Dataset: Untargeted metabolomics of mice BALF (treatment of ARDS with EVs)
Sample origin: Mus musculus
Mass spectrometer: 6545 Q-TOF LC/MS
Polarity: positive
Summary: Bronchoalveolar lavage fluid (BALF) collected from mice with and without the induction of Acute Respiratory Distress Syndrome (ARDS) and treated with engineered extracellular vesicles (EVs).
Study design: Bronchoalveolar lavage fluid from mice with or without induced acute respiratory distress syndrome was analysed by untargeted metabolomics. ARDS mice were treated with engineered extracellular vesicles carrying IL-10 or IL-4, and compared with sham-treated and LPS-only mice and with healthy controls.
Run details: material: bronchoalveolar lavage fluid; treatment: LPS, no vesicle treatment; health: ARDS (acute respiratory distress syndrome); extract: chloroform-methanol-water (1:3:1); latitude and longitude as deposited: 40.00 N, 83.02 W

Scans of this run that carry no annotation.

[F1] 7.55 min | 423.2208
423.2217:100 391.1946:40 321.1210:10 335.1723:6 249.9338:5 334.8448:5 327.1263:5 387.9858:4 366.8341:4 262.0481:4 347.1677:3 266.9864:3 370.6708:3 318.8641:3

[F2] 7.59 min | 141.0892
141.0892:100 108.9533:43 131.9431:9 109.0245:7 102.9912:6 96.9275:6 92.9913:5 123.0010:5 122.9908:5 124.0064:5 76.9284:3 61.0396:3

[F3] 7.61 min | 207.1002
207.0992:100 188.9460:9 189.9537:7 174.9712:7 190.9820:6 160.9943:5 191.9550:4 174.9356:4 174.9555:4 174.8542:3 161.1208:3 151.1107:2 177.0143:2 175.0069:1

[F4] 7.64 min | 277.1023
277.1020:100 244.9179:9 173.0503:7 228.9085:5 162.9344:5 82.9816:5 259.1918:5 259.0259:5 236.8548:4 245.9793:4 245.0208:4 258.9566:3 226.9361:2 231.9530:1

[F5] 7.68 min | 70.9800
71.0489:100 70.9811:15

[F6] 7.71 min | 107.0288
107.0289:100 74.9311:18 77.0179:18 97.9592:11 75.9714:9 89.0197:8 84.9598:5 77.1080:1

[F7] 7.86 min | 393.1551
393.1542:100 365.1477:30 347.1674:27 140.9199:24 361.1486:23 361.1826:21 375.1697:19 384.9177:18 322.8718:18 276.1469:17 347.0530:16 200.1037:16 80.9480:14 343.8405:13

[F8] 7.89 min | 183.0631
136.9322:100 123.0796:53 118.9205:49 118.9357:45 84.9606:41 134.0222:40 95.0101:34 118.9739:29 56.9653:23 158.9166:23 133.0307:21 165.8995:19 108.9594:18 151.0371:14

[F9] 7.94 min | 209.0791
176.9635:100 84.9599:99 191.0658:60 190.9397:47 98.9747:36 209.0787:36 153.0378:35 162.9068:34 176.9952:31 172.9887:29 162.9322:26 172.9571:26 133.9122:24 181.0531:22

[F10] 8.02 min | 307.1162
307.1145:100 140.9866:19 261.1141:13 199.1124:11 256.9035:10 244.8857:10 271.8853:9 270.9146:9 249.1055:8 151.0923:7 181.0130:7 135.1184:6 192.9434:6 220.9702:6

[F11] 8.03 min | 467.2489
467.2478:100 435.2218:28 340.8555:4 365.8083:4 451.2181:3 409.1713:3 370.9469:3 346.2167:3 298.9554:3 349.1490:2 388.8750:2 243.0119:2 365.1497:2 337.1300:2

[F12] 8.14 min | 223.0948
223.0938:100 84.9584:84 172.9420:72 189.9131:41 109.0999:32 96.9982:30 74.9313:23 128.9468:23 191.8592:21 191.1049:21 212.0315:20 210.8583:19 204.9032:18 186.9790:18

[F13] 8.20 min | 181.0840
84.9596:100 134.9423:19 93.0123:17 130.9903:15 116.9332:13 181.0871:9 162.9036:8 166.0775:8 116.9778:7 75.0008:6 56.9654:6 121.0064:6 135.0822:6 135.0458:5

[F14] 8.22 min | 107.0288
75.0034:100 77.0198:63 59.0076:52 88.9529:34 74.9302:29 70.9810:13 89.0169:9 107.0255:7 70.9508:7 60.9862:6 75.0454:3

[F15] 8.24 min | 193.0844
193.0844:100 183.9176:14 173.9335:13 160.9887:13 161.0190:10 167.9395:8 147.9821:7 160.9545:7 174.9756:7 129.0211:6 146.9771:6 175.0248:6 99.9710:5 182.9058:3

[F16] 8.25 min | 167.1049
88.9530:100 84.9598:59 102.9325:40 105.0100:31 106.9744:29 120.9514:28 104.9475:27 102.9991:22 136.9857:21 58.9635:18 74.9310:17 58.9429:15 149.0960:14 78.9947:9

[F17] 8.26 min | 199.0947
166.9593:100 84.9607:68 120.9540:44 124.9378:28 88.9799:25 150.9620:25 168.9815:22 136.9843:22 123.0804:21 137.0372:19 166.9937:19 154.9519:18 167.0693:18 144.9793:16

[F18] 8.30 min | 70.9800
71.0494:100 70.9804:13

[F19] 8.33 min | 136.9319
136.9314:100 119.0088:20 56.9645:6 116.9848:5 92.9652:5 119.1329:1 86.9540:1 101.0090:1 117.1113:1

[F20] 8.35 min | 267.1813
267.1824:100 234.9505:30 234.9075:15 147.1044:12 248.9751:10 117.0564:10 235.9470:8 220.8742:8 191.1280:6 103.0737:6 230.9322:6 251.1716:5 179.1319:4 249.9673:4

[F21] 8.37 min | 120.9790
88.9528:100 102.9693:39 120.9760:28 93.0123:23 103.0075:23 84.9605:15 91.0526:8 91.0342:8 92.9826:7 92.9461:7 62.9799:6 90.9975:5 89.0154:5 74.9290:5

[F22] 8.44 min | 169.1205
136.9310:100 119.0087:84 169.1210:47 118.9207:20 151.0367:20 133.0252:19 103.0129:13 81.0678:10 84.9584:9 137.0246:9 136.9637:9 106.9440:8 122.9457:8 121.0137:7

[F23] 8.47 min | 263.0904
84.9598:100 230.9626:25 221.9061:21 244.9458:20 219.0988:18 231.0734:17 185.0648:15 244.9222:14 199.0821:14 204.0650:12 199.8837:12 201.0881:12 156.8922:11 180.8755:10

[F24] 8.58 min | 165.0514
103.0143:100 100.9324:92 88.9688:82 56.9426:39 133.0242:35 86.9529:33 84.9610:28 116.9922:26 101.0081:22 117.0323:19 132.9022:18 160.9623:17 146.9588:16 56.9644:16

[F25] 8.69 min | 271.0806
271.0832:100 84.9591:68 252.9110:50 183.0755:33 234.8796:33 253.0664:32 82.9967:28 220.8594:27 124.9596:25 175.0410:24 69.9836:23 149.0249:22 206.8854:21 205.9156:20

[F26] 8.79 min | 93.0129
93.0124:100 75.0020:18 60.9868:7 91.0518:5 90.9953:1

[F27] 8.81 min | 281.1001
281.0996:100 212.9466:21 230.9613:19 216.9442:17 193.0829:16 244.9744:9 231.9174:8 218.9067:5 84.9563:5 198.9310:5 165.0083:5 110.9743:4 213.9475:4 164.9142:3

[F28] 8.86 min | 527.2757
509.2590:100 183.1158:11 111.0430:8 143.0813:8 287.1407:7 510.2690:7 387.2527:7 365.1539:6 477.2256:6 243.1244:6 81.0328:5 453.8325:5 453.1952:5 463.2492:5

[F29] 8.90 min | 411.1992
411.1975:100 323.1841:36 394.1827:19 267.1229:15 322.3181:13 305.1732:12 324.8911:11 390.9951:11 288.1654:10 249.0787:9 220.9694:9 325.8185:9 153.0560:9 69.0419:8

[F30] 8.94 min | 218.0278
165.9482:100 139.0445:83 173.1049:70 181.9692:68 182.0835:40 203.9488:39 84.9757:35 168.9870:33 191.2462:12 142.9234:11 181.9956:9 165.9826:7 166.0093:3

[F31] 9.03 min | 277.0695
123.0290:100 244.9454:83 180.9039:77 240.8653:77 196.9897:51 215.1068:51 213.0451:44 226.9171:36 86.0955:31 155.8969:31 259.9487:19 245.8913:19 262.7072:7 197.0359:4

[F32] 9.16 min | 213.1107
84.9600:100 163.0157:66 194.9057:41 180.9786:28 62.9277:27 194.9792:25 151.9232:24 150.9614:22 148.9579:22 181.0718:21 181.0876:19 195.1010:19 126.9700:19 98.0688:18

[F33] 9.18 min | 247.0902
84.9606:100 247.0888:99 129.0230:41 214.9181:37 173.0488:35 200.9974:35 170.9260:31 230.0255:28 196.9866:26 201.0799:26 138.0596:24 195.0734:24 136.9301:23 214.9794:21

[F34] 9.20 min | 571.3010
553.2827:100 83.0480:23 79.0545:20 433.9322:16 84.0182:15 554.2861:15 95.0847:14 462.2705:13 125.0625:13 91.0521:12 465.2816:11 131.0885:11 167.0860:10 175.0763:10

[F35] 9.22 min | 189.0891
56.9630:100 125.0941:100 51.0239:95 136.9302:87 152.8842:82 55.9328:78 152.9797:47 84.9599:47 152.9039:36 67.0161:34 156.9415:32 99.9719:28 112.9676:19 178.9223:19

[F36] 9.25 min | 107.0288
107.0290:100 74.9315:30 77.0170:25 69.9534:6 105.0124:4 89.0202:2 97.9757:2 75.0033:1

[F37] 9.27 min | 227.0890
227.0909:100 194.9370:43 208.9640:15 194.9564:13 209.0674:11 162.9398:9 100.1112:5 209.1097:4 176.9832:3 201.9057:3 195.9411:2

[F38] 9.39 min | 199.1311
199.1306:100 120.9526:55 166.9582:30 153.0904:29 84.9594:27 86.9631:23 131.9316:23 180.9147:20 120.9864:15 180.8988:14 150.9598:13 105.0089:13 73.0266:12 178.9059:11

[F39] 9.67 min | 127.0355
62.9823:100 76.9975:88 79.0135:85 95.0102:77 76.9290:51 92.9945:43 60.9873:42 64.9966:38 107.0090:37 70.9811:23 73.0031:22 81.0659:20 78.9947:18 94.9731:18

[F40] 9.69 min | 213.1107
84.9581:100 176.9633:93 160.8949:83 213.1117:76 180.9859:72 162.9058:59 134.9414:50 151.9193:48 163.0165:41 126.0912:40 87.9428:36 137.0855:34 146.9616:32 56.9649:29

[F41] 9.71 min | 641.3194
641.3177:100 638.8763:14 639.2194:10 639.5521:9 633.0358:8 639.7391:8 636.8315:8 639.1145:8 632.0665:8 637.9622:8 629.5004:8 454.8774:8 638.6954:8 635.2848:8

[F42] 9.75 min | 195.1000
84.9601:100 147.0188:23 162.9388:13 134.9625:8 148.9596:8 132.9626:7 118.9424:6 125.0629:6 153.9459:5 128.9057:4 195.0960:4

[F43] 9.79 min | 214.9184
214.9183:100 182.9392:39 118.9177:14 168.0106:13 158.9196:13 136.9326:12 196.9958:11 97.0639:10 197.1155:10 164.9007:9 204.8966:8 123.1172:8 199.1255:7 140.9110:7

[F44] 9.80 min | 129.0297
129.0307:100 100.9325:40 97.0064:10 109.0235:9 100.9524:9 84.9601:5 83.0888:5 110.9497:4 127.0328:3 56.9395:3

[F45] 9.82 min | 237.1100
237.1105:100 205.0027:19 204.9616:14 218.9785:12 204.8864:11 160.9930:8 124.0768:7 227.9938:4 204.9096:4 205.9349:4 205.0450:3 219.0178:2 220.9353:2 152.0261:1

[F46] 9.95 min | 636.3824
636.3802:100 634.7749:11 634.4913:10 633.9358:7 633.8378:7 632.4456:7 632.6404:7 633.6837:6 626.7973:6 604.2464:6 630.8566:6 630.7073:5 425.2703:5 562.9968:4

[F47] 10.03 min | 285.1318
285.1304:100 235.9475:43 218.8917:40 211.9295:34 248.9093:25 74.9282:25 195.0925:22 234.9774:18 202.9541:18 86.0616:15 196.9923:15 234.9477:15 236.9985:14 211.0836:11

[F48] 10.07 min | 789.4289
789.4274:100 778.0761:3 708.8452:3 767.7017:3 772.7256:3 765.2984:3 638.9688:2 773.1553:2 787.6477:2 787.3552:2 785.2655:2 649.4048:1 774.7372:1

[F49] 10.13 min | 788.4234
788.4269:100 781.8183:11 786.7115:11 786.2971:10 786.7770:10 786.5567:10 786.1319:8 786.4813:8 783.7561:8 783.0756:8 777.2745:8 726.0840:8 785.7635:8 785.0485:8

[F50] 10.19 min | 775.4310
775.4312:100 773.9267:7 773.7802:5 773.6033:4 772.9383:3 618.6445:3 747.9694:3 590.3525:2 771.1689:2 518.2345:1 83.0519:1 433.9099:1 538.9922:1 429.2820:1

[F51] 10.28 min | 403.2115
403.2115:100 395.2288:7 395.7201:1 371.8075:1 371.3421:1

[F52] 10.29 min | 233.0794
233.0784:100 169.9644:47 174.9583:46 74.9321:34 136.9324:29 200.9350:24 156.9490:22 145.0179:22 84.9567:21 168.8574:21 175.0501:17 214.8821:13 142.9798:13

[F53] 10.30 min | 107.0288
107.0287:100 77.0167:13 89.0200:12 74.9304:11 88.9508:5 104.9553:4 105.0103:3 97.9591:3 74.9702:1

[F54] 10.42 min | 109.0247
109.0248:100 76.9974:17 79.0126:12 76.9260:12 107.0077:6 84.9586:6 79.0549:5

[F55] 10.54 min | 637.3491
637.3511:100 633.6374:12 635.8315:12 634.5574:11 634.6625:10 634.9521:8 634.8234:7 635.1923:7 630.4067:6 568.7150:6 634.3906:6 626.7294:6 596.4862:6 613.2552:6

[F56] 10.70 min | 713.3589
713.3587:100 711.7530:13 710.0603:11 711.1605:11 711.8061:9 703.3806:8 710.7157:7 711.2832:7 710.2145:7 708.8482:6 710.5528:6 710.6622:6 710.4303:6 709.3456:5

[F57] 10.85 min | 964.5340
964.5293:100 962.7458:17 962.2634:12 963.0175:9 962.9730:9 962.9037:8 961.8029:8 949.6582:7 936.2708:7 956.0483:7 871.4457:7 746.9256:7 901.6843:7 959.9805:7

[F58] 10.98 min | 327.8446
152.0595:100 130.0458:62 89.0587:58 219.1219:36 277.0946:28 134.9427:24 131.0618:22 293.1749:19 233.0632:19 218.0977:18 196.0870:18 314.1509:15 248.0950:15 133.0876:13

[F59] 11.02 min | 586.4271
586.4266:100 584.2072:5 583.0782:5 579.3893:4 584.1072:4 581.8159:4 583.8329:4 579.6835:4 583.5006:4 582.8273:4 584.8970:4 580.0192:4 564.3929:4 571.1022:4

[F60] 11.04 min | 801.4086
801.4135:100 795.9742:10 799.4167:8 799.7309:8 798.8134:7 797.7542:7 798.7182:7 797.3188:7 799.5908:6 773.8153:6 675.5537:6 669.0372:6 793.2528:6 795.5577:6

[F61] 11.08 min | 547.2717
524.2684:100 524.7697:49 233.0670:14 277.0991:9 480.2399:9 502.2520:9 525.2689:4 414.2029:4 348.1589:3 436.2204:3 382.2366:3 259.0873:3 303.1097:3 449.2215:3

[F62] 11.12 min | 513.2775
513.2771:100 505.2902:3 505.7921:3 276.1560:2 210.1207:2 408.9597:1 448.3770:1 402.9356:1 490.6626:1 483.9419:1

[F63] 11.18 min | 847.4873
847.4804:100 845.4239:27 845.2291:26 845.1681:25 792.4683:19 845.8889:18 843.4556:18 845.0196:18 844.5000:14 845.8184:14 801.4250:13 697.3097:12 827.0326:12 778.0331:12

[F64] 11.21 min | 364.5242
349.8464:100 89.0600:51 262.1229:46 177.1105:45 284.1375:32 133.0805:31 161.0637:28 277.0939:26 189.0427:23 233.0695:22 350.1880:18 321.1266:16 175.0566:14 306.1476:12

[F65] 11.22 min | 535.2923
535.2912:100 527.3040:3 533.3759:3 217.0912:2 527.8043:2 496.2171:2 261.1316:1 260.1330:1 505.0826:1 89.0632:1 133.0830:1 533.4299:1

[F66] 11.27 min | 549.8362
67.0161:100 133.0849:80 505.7979:69 545.5967:68 516.8462:68 548.2589:67 547.6421:67 467.8174:64 89.0622:62 539.3046:54 298.1620:39 210.1186:39 254.1455:38 177.1144:35

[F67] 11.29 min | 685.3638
685.3684:100 682.9123:29 682.9760:27 682.0574:23 683.7963:19 682.7925:18 683.6536:17 683.2750:14 683.3680:12 683.1035:12 682.1727:10 681.8573:10 683.2245:10 682.5908:9

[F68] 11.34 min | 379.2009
379.1985:100 262.1270:10 233.0669:6 89.0610:5 359.1836:5 228.0805:4 366.1520:4 189.0438:4 133.0874:4 161.0595:4 177.1109:4 90.0630:4 74.0294:3 321.1254:3

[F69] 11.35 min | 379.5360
240.1124:100 145.0181:61 89.0599:54 321.1243:51 233.0691:50 277.0956:50 262.1190:45 350.1749:44 227.0994:38 161.0652:37 166.0865:32 321.1577:28 117.0386:21 163.0276:21

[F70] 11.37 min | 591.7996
568.2946:100 568.7961:75 569.2974:26 546.2820:18 233.0692:17 277.0937:15 546.7799:14 83.0492:5 121.1031:5 502.2560:5 458.2339:5 321.1250:5 365.1523:4 524.2642:4

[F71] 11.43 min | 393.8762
393.8750:100 89.0609:9 379.1996:5 133.0864:4 132.0582:4 262.1225:3 306.1496:3 284.1394:3 205.0934:2 115.0752:2 161.0665:2 381.1888:1 131.0303:1 271.1324:1

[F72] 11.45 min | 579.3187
579.3194:100 89.0598:4 575.4927:2 557.9232:2 571.1245:2 133.0859:2 438.8340:1 188.1014:1 375.6590:1 121.0974:1 533.2866:1 441.9394:1 117.0871:1 178.1145:1

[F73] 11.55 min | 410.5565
175.0548:100 89.0611:59 111.0420:46 119.0552:28 67.0161:27 144.0774:20 166.0887:20 73.0657:18 237.0667:18 219.0827:17 155.0655:17 385.1898:14 221.1401:14 131.0269:11

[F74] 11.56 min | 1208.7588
1208.7610:100 1115.2233:5 1190.3317:5 1203.6772:5 1206.3395:5 1205.6614:5 1206.5769:5 922.7119:5 992.0209:5 1204.1866:4 732.9069:3 1085.6265:3 659.2712:2 271.1712:2

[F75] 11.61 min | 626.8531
626.3510:100 626.8533:78

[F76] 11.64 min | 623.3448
623.3455:100 620.9702:2 589.0480:2 618.6086:2 594.6550:2 133.0874:1 525.9689:1 593.3428:1 298.6718:1 262.1279:1 592.8165:1 615.3577:1 529.3913:1 504.0977:1

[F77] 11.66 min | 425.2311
425.2325:100 418.9048:4 409.8738:2 102.0682:1 417.8965:1 416.4855:1 177.1129:1 287.8168:1

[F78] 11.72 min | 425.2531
425.2531:100 133.0864:2 276.1569:2 210.1176:1 287.1721:1 80.0546:1 188.1074:1 243.1501:1 89.0614:1 233.1086:1 275.1507:1 177.1115:1 410.9081:1 349.1873:1

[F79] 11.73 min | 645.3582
645.3585:100 637.3718:3 615.3510:1 284.1406:1 177.1106:1 133.0846:1 89.0602:1 615.8499:1 636.0117:1

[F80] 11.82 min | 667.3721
667.3715:100 665.6490:2 665.1704:2 664.5820:2 643.0008:2 664.0709:2 659.3862:2 633.5734:2 196.0890:2 284.1440:1 133.0832:1 645.3563:1 616.9531:1 662.8112:1

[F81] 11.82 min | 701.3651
701.3650:100 678.3578:16 678.8585:6 699.4796:3 699.3140:3 576.0683:3 637.7505:3 667.4271:3 699.1090:3 696.0674:3 698.7847:3 553.6475:2 580.2373:2 678.4313:2

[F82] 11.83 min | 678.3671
678.3657:100 648.3998:13 648.8952:4 629.5322:2 673.6803:2 671.0232:2 675.3371:2 673.9444:2 628.1262:2 676.6866:2 676.4749:2 629.9890:2 268.1663:2 672.3683:2

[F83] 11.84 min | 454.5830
133.0533:100 133.0859:96 448.9220:86 397.1765:66 210.1160:57 368.1616:52 199.0943:41 265.1349:28 448.2494:28 161.1138:25 312.3800:22

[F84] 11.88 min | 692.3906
692.3906:100 97.0651:1 88.0469:1 614.3752:1 79.0548:1 395.2368:1 74.0674:1 374.2228:1 150.0962:1 191.1103:1

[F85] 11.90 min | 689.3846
689.3848:100 659.8939:2 672.3138:2 633.4232:1 686.9069:1 630.6635:1 683.7202:1 681.3945:1 587.8297:1 659.3790:1 309.1970:1 633.4944:1

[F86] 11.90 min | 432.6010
243.1536:100 265.1648:84 221.1408:64 199.1261:48 287.1756:45 89.0609:30 331.2063:25 177.1113:23 155.0976:20 133.0887:18 309.1928:17 354.2249:17 367.8984:17 279.8375:13

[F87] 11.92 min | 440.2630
440.2616:100 133.0874:3 87.0427:2 144.0769:2 273.1583:2 232.1332:2 331.2027:2 301.8468:2 222.1492:2 254.1431:2 221.1429:1 102.0667:1 146.0933:1 117.0941:1

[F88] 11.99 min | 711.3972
711.3979:100 709.8786:2 177.1139:2 705.5072:2 669.8159:2 709.5424:2 653.7535:2 231.1192:1 89.0599:1 681.3929:1 433.1664:1 87.0458:1 516.6700:1 249.1660:1

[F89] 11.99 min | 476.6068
470.2698:100 412.2357:70 469.9419:57 386.2263:55 409.4110:51 352.8608:41 73.0651:38 461.9184:38 263.1084:34 199.1248:32 254.1403:22 133.0901:17

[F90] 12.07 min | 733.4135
733.4099:100 725.4728:2 731.9008:2 728.3307:2 731.4323:2 727.3185:2 695.3591:2 718.3653:2 690.6684:2 727.6013:2 721.2393:2 297.1461:2 483.9487:1 310.1852:1

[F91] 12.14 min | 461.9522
461.9508:100 265.1682:10 177.1116:5 243.1550:5 199.1256:4 80.0550:2 397.2448:2 450.2423:2 434.3379:2 133.0829:2 441.2624:2 288.1772:2 398.2422:2 287.1742:1
